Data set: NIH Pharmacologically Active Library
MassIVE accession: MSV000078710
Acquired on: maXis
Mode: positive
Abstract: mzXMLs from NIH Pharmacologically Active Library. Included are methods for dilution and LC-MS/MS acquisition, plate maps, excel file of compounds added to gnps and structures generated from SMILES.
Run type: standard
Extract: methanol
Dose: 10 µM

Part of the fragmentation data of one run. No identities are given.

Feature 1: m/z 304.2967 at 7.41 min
#MZ	rel. int.
91.0523	100
212.2437	70
294.1096	55
148.1216	52
159.1453	49
287.1299	43
172.1121	42
103.0538	41
187.0784	39
86.0488	38
157.1004	38
213.2418	38
188.1416	37
265.1750	36

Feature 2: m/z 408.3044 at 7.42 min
#MZ	rel. int.
250.1774	100
164.1049	60
221.1766	50
165.1085	44
179.1176	43
159.9650	42
136.0783	42
141.9828	42
150.0977	42
83.9952	41
108.0514	41
214.1585	40
253.1947	39
227.0915	37

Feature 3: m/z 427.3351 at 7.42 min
#MZ	rel. int.
427.3381	100
301.1662	17
133.0789	16
185.8907	15
424.3391	15
240.1353	14
144.9821	13
403.2503	13
409.2841	13
355.1773	13
107.9645	13
159.1102	13
165.1008	13
411.4332	13

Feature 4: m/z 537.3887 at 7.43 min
#MZ	rel. int.
263.1210	100
469.1935	90
177.0352	86
123.1124	83
313.1693	83
351.2980	81
136.1224	80
370.2139	80
195.1708	75
443.4470	75
497.4273	75
466.3222	73
109.1008	71
496.2977	71

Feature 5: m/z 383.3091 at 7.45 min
#MZ	rel. int.
383.3074	100
381.2943	87
200.1150	50
122.0941	47
156.9433	46
213.1052	46
161.0947	45
185.8797	44
143.0139	41
351.9547	41
227.0614	40
342.2541	39
116.0586	36
241.1262	34

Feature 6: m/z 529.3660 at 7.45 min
#MZ	rel. int.
529.3732	100
158.9620	22
174.0105	18
347.1393	16
527.4265	16
135.1117	15
245.2253	15
196.1228	15
527.3294	15
360.1647	15
209.1316	14
413.4216	14
192.0798	14
521.2693	14

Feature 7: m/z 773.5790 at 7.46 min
#MZ	rel. int.
219.1721	100
773.5868	71
220.1759	67
173.1111	26
771.5109	26
685.3705	26
268.8470	25
276.2434	25
491.3198	24
108.0823	23
91.9136	22
163.1170	22
172.8755	22
368.7369	22

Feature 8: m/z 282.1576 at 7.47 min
#MZ	rel. int.
226.0959	100
183.0661	42
107.0485	41
120.0556	40
227.1033	40
123.0768	33
282.1566	29
180.0825	24
135.1127	24
185.1192	24
196.1121	23
223.0986	22
105.0722	20
197.0820	18

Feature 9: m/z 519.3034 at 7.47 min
#MZ	rel. int.
517.3716	100
517.4288	60
481.3466	54
481.2497	53
224.8770	50
243.1372	48
404.1934	48
176.1541	47
95.0832	44
229.1534	44
292.0817	44
119.0864	43
231.1373	43
105.0597	41

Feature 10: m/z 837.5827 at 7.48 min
#MZ	rel. int.
837.5842	100
369.1991	19
569.8768	18
237.0389	17
803.0288	17
102.0901	17
337.1180	16
115.0742	16
305.1789	15
390.7693	15
463.2876	15
835.8632	15
330.2101	15
497.3777	15

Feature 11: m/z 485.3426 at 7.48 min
#MZ	rel. int.
485.3424	100
216.9183	21
393.3389	19
184.8904	18
151.1478	18
337.0887	17
321.1228	17
171.0925	16
211.1511	16
340.9037	16
424.0350	16
169.0445	15
403.3455	15
158.9594	15

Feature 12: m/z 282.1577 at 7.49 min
#MZ	rel. int.
226.0949	100
183.0709	63
227.0973	52
184.0660	44
182.0999	43
145.0634	42
105.0700	41
220.8894	41
185.1248	40
107.0872	37
120.0890	37
197.0814	37
197.1191	37
121.0779	36

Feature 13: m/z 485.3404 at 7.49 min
#MZ	rel. int.
485.3440	100
87.9779	39
483.4093	37
65.0116	36
180.0884	36
212.8205	35
217.2306	34
440.3462	34
175.9615	33
163.1474	33
288.2034	33
189.1175	32
398.7619	32
158.0949	31

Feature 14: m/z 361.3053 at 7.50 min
#MZ	rel. int.
149.0248	100
359.1907	59
168.0755	45
187.1001	35
211.0674	35
279.0359	35
226.0816	34
346.2461	34
131.0886	34
185.0638	34
240.1844	34
105.0353	29
185.1233	29
192.1349	29

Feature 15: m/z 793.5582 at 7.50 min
#MZ	rel. int.
793.5618	100
301.2039	12
537.3142	10
443.3502	10
584.7599	10
287.1433	10
219.1770	10
347.2765	10
225.0533	9
316.1206	9
791.4449	9
577.0125	9
657.4136	9
431.2755	9

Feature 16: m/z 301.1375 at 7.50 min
#MZ	rel. int.
170.0943	100
160.9027	89
91.0492	87
91.0739	87
241.0983	87
131.0795	86
174.0919	84
212.0981	84
231.1556	84
198.1685	78
188.8712	76
254.1614	76
145.8725	75
177.1304	75

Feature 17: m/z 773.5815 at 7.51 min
#MZ	rel. int.
773.5856	100
219.1746	87
250.1852	20
249.1173	19
107.9664	19
197.1750	19
385.2220	18
362.9274	17
129.9857	16
193.0907	16
220.1749	16
493.3644	16
158.9670	16
479.2880	16

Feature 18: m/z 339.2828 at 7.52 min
#MZ	rel. int.
168.0860	100
111.0806	78
258.2746	78
267.1201	78
266.1873	77
107.0811	75
211.1427	73
198.1265	72
159.0901	68
218.8637	68
294.1301	67
135.1187	63
197.1220	63
272.8400	58

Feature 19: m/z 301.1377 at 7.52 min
#MZ	rel. int.
287.2177	100
299.2131	86
286.2112	84
174.0859	59
115.9622	58
185.1135	55
188.1028	52
212.2367	52
246.1905	49
183.1087	46
184.1090	43
198.1254	43
273.1886	43
144.0847	41

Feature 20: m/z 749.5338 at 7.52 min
#MZ	rel. int.
749.5352	100
709.3688	32
385.2313	21
710.3869	12
693.3486	11
713.3830	11
693.3907	10
711.3715	10
696.3427	10
251.0739	10
117.0923	9
226.9475	9
153.0997	9
207.1331	9

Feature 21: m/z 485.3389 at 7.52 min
#MZ	rel. int.
265.0636	100
183.1140	45
192.1322	40
212.0692	39
252.0494	39
215.1762	38
226.9489	37
124.1037	36
193.1323	36
283.1673	35
377.1885	34
483.3158	34
483.3711	34
483.4368	34

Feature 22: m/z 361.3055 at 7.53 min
#MZ	rel. int.
149.0222	100
230.1521	39
191.1486	36
149.1335	33
107.0914	33
147.0722	31
313.1269	31
167.0733	29
121.0845	28
126.0895	28
359.2135	28
248.9904	27
271.1167	27
305.3254	27

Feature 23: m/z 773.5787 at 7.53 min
#MZ	rel. int.
219.1725	100
773.5817	44
220.1749	20
305.1882	16
107.0460	14
109.0779	13
509.3474	13
131.0910	13
771.4694	12
338.1278	12
518.8456	12
158.9646	12
203.1439	12
164.1147	11

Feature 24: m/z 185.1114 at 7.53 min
#MZ	rel. int.
155.0601	100
153.8370	57
172.1096	52
131.0613	49
170.0913	48
169.0757	46
156.0519	44
171.0901	41
118.9672	40
156.0718	37
185.1153	37
170.0607	36
129.0647	35
144.0751	31

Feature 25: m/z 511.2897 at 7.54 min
#MZ	rel. int.
511.2928	100
275.1150	86
229.1848	26
142.9353	24
509.4203	24
322.2154	21
428.7455	19
165.1646	18
244.2206	18
302.1408	18
340.3162	18
373.3029	18
143.0139	17
363.3181	17

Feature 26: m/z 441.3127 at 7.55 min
#MZ	rel. int.
441.3121	100
352.6682	25
191.1787	24
233.1663	24
397.2530	23
438.4152	22
439.2576	21
297.2274	20
198.1461	19
175.1123	17
245.1733	17
297.1931	17
142.8568	17
165.0035	17

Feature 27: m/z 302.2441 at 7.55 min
#MZ	rel. int.
302.2461	100
287.2250	52
286.2162	51
230.1525	13
288.2228	10
150.0878	9
231.1624	8
277.1726	8
212.2416	8
172.1121	8
228.1363	8
259.1902	8
206.8352	7
260.1941	7

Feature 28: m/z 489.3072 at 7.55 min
#MZ	rel. int.
265.0614	100
321.1259	36
377.1843	34
169.2206	30
147.1107	28
232.9779	26
255.1365	26
278.3016	26
143.8673	25
205.1925	24
429.4587	24
247.1626	23
346.2424	23
133.0971	23

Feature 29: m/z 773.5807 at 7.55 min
#MZ	rel. int.
219.1725	100
773.5836	60
220.1711	20
510.3209	15
108.0513	13
344.8882	13
221.1756	12
301.1660	12
309.2014	12
381.2943	12
163.1124	11
203.1417	11
321.1271	11
192.1487	11

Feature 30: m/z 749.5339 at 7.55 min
#MZ	rel. int.
711.3762	100
749.5433	85
385.2310	64
710.3818	43
709.3760	34
386.2317	33
184.8869	25
249.2102	24
747.5276	24
155.9648	23
388.9932	21
387.2304	21
252.8652	20
307.9777	20
